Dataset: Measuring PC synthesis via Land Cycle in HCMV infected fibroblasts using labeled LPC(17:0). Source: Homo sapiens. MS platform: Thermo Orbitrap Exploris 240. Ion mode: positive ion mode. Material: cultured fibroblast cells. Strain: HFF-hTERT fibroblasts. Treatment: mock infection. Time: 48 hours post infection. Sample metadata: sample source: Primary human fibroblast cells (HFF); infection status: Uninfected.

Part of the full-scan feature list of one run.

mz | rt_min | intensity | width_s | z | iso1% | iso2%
718.530 | 12.29 | 7.5e4 | 47 | - | - | -
490.316 | 12.29 | 7.0e4 | 67 | - | - | -
503.413 | 12.29 | 6.3e4 | 7 | - | - | -
939.714 | 12.29 | 5.7e4 | 6 | - | - | -
1532.357 | 12.30 | 4.2e5 | 5 | 1 | 99 | 69
695.644 | 12.30 | 3.4e5 | 5 | 1 | 62 | -
750.711 | 12.30 | 3.3e5 | 5 | 1 | 55 | -
724.696 | 12.30 | 2.7e5 | 6 | 1 | 61 | -
906.862 | 12.30 | 2.2e5 | 5 | 1 | 55 | -
235.169 | 12.30 | 2.2e5 | 59 | - | - | -
419.316 | 12.30 | 1.7e5 | 132 | - | - | -
1035.913 | 12.30 | 1.6e5 | 7 | - | - | -
731.547 | 12.30 | 1.1e5 | 4 | - | - | -
811.757 | 12.30 | 8.6e4 | 11 | - | - | -
955.771 | 12.30 | 7.0e4 | 5 | - | - | -
660.353 | 12.30 | 6.6e4 | 11 | - | - | -
529.414 | 12.30 | 6.3e4 | 10 | - | - | -
228.966 | 12.30 | 6.3e4 | 7 | - | - | -
786.599 | 12.30 | 5.4e4 | 4 | - | - | -
414.264 | 12.30 | 5.1e4 | 24 | - | - | -
950.816 | 12.32 | 4.5e5 | 7 | 1 | 75 | -
1974.789 | 12.32 | 3.4e5 | 4 | 1 | 157 | -
1403.328 | 12.32 | 3.0e5 | 5 | 1 | 98 | 61
741.576 | 12.32 | 2.6e5 | 5 | 1 | 63 | -
1340.163 | 12.32 | 2.5e5 | 5 | 1 | 107 | 61
1063.866 | 12.32 | 2.0e5 | 7 | 1 | 55 | -
843.816 | 12.32 | 1.9e5 | 3 | 1 | 56 | -
1303.211 | 12.32 | 1.9e5 | 3 | - | - | -
651.607 | 12.32 | 1.4e5 | 4 | - | - | -
243.211 | 12.32 | 1.2e5 | 5 | - | - | -
724.659 | 12.32 | 1.1e5 | 4 | - | - | -
927.909 | 12.32 | 1.1e5 | 3 | - | - | -
259.242 | 12.32 | 9.6e4 | 3 | - | - | -
735.559 | 12.32 | 8.3e4 | 5 | - | - | -
489.415 | 12.32 | 7.9e4 | 16 | - | - | -
631.482 | 12.32 | 6.1e4 | 17 | - | - | -
472.217 | 12.32 | 6.0e4 | 64 | - | - | -
429.089 | 12.32 | 5.7e4 | 13 | - | - | -
908.864 | 12.33 | 4.2e5 | 5 | - | - | -
880.831 | 12.33 | 2.8e5 | 4 | - | - | -
682.649 | 12.33 | 1.7e5 | 4 | 1 | 62 | -
1495.344 | 12.33 | 1.6e5 | 3 | - | - | -
758.566 | 12.33 | 1.5e5 | 7 | - | - | -
279.093 | 12.33 | 7.8e4 | 18 | - | - | -
928.844 | 12.33 | 7.8e4 | 6 | - | - | -
765.616 | 12.33 | 6.2e4 | 7 | - | - | -
493.258 | 12.33 | 5.7e4 | 12 | - | - | -
675.507 | 12.33 | 5.4e4 | 11 | - | - | -
843.740 | 12.34 | 4.4e5 | 5 | 1 | 70 | 26
1559.375 | 12.34 | 1.1e5 | 4 | - | - | -
910.869 | 12.34 | 7.7e4 | 7 | - | - | -
488.337 | 12.34 | 6.8e4 | 9 | - | - | -
761.588 | 12.34 | 5.1e4 | 19 | - | - | -
706.649 | 12.36 | 2.7e5 | 4 | 1 | 65 | -
790.743 | 12.36 | 2.0e5 | 4 | 1 | 58 | -
711.604 | 12.36 | 1.6e5 | 3 | 1 | 50 | -
910.781 | 12.36 | 1.3e5 | 8 | - | - | -
859.714 | 12.36 | 9.5e4 | 4 | - | - | -
1313.192 | 12.36 | 7.7e4 | 3 | - | - | -
776.727 | 12.36 | 6.8e4 | 7 | - | - | -
914.815 | 12.37 | 5.8e5 | 17 | 1 | 73 | -
919.771 | 12.37 | 1.2e5 | 17 | 1 | 87 | -
965.730 | 12.37 | 7.3e4 | 7 | - | - | -
700.252 | 12.37 | 7.3e4 | 34 | - | - | -
428.176 | 12.37 | 5.7e4 | 4 | - | - | -
1010.910 | 12.38 | 3.9e5 | 14 | 1 | 78 | -
930.830 | 12.38 | 2.6e5 | 5 | 1 | 32 | 22
931.771 | 12.38 | 2.4e5 | 12 | 1 | 59 | -
749.620 | 12.38 | 1.6e5 | 4 | - | - | -
991.942 | 12.38 | 1.4e5 | 9 | 1 | 63 | -
603.534 | 12.38 | 1.3e5 | 12 | - | - | -
976.831 | 12.38 | 1.3e5 | 16 | 1 | 90 | -
964.832 | 12.38 | 1.0e5 | 7 | - | - | -
808.774 | 12.38 | 8.1e4 | 4 | - | - | -
878.727 | 12.38 | 6.5e4 | 12 | - | - | -
892.867 | 12.38 | 6.0e4 | 7 | - | - | -
953.925 | 12.40 | 6.2e5 | 5 | 1 | 71 | 25
744.665 | 12.40 | 4.3e5 | 5 | 1 | 50 | -
828.758 | 12.40 | 3.1e5 | 4 | 1 | 45 | -
975.759 | 12.40 | 1.1e5 | 7 | 1 | 78 | -
940.913 | 12.40 | 1.1e5 | 7 | - | - | -
992.749 | 12.40 | 8.3e4 | 5 | - | - | -
911.878 | 12.40 | 7.3e4 | 5 | - | - | -
885.729 | 12.41 | 3.1e5 | 6 | 1 | 72 | -
907.848 | 12.43 | 4.6e5 | 9 | 1 | 44 | -
957.787 | 12.43 | 1.4e5 | 8 | 1 | 54 | -
591.534 | 12.43 | 6.7e4 | 7 | - | - | -
906.258 | 12.43 | 5.7e4 | 59 | - | - | -
906.847 | 12.44 | 4.7e5 | 7 | - | - | -
715.578 | 12.44 | 2.1e5 | 7 | 1 | 57 | -
736.696 | 12.44 | 1.8e5 | 5 | 1 | 70 | -
470.369 | 12.44 | 6.1e4 | 8 | - | - | -
482.428 | 12.44 | 5.2e4 | 22 | - | - | -
721.660 | 12.44 | 5.0e4 | 4 | - | - | -
420.345 | 12.44 | 5.0e4 | 7 | - | - | -
952.831 | 12.45 | 4.3e5 | 8 | 1 | 70 | -
764.727 | 12.45 | 2.1e5 | 7 | 1 | 63 | -
1036.925 | 12.45 | 2.1e5 | 7 | 1 | 78 | 40
383.367 | 12.45 | 7.0e4 | 6 | - | - | -
1300.189 | 12.47 | 1.8e5 | 3 | 1 | 89 | -
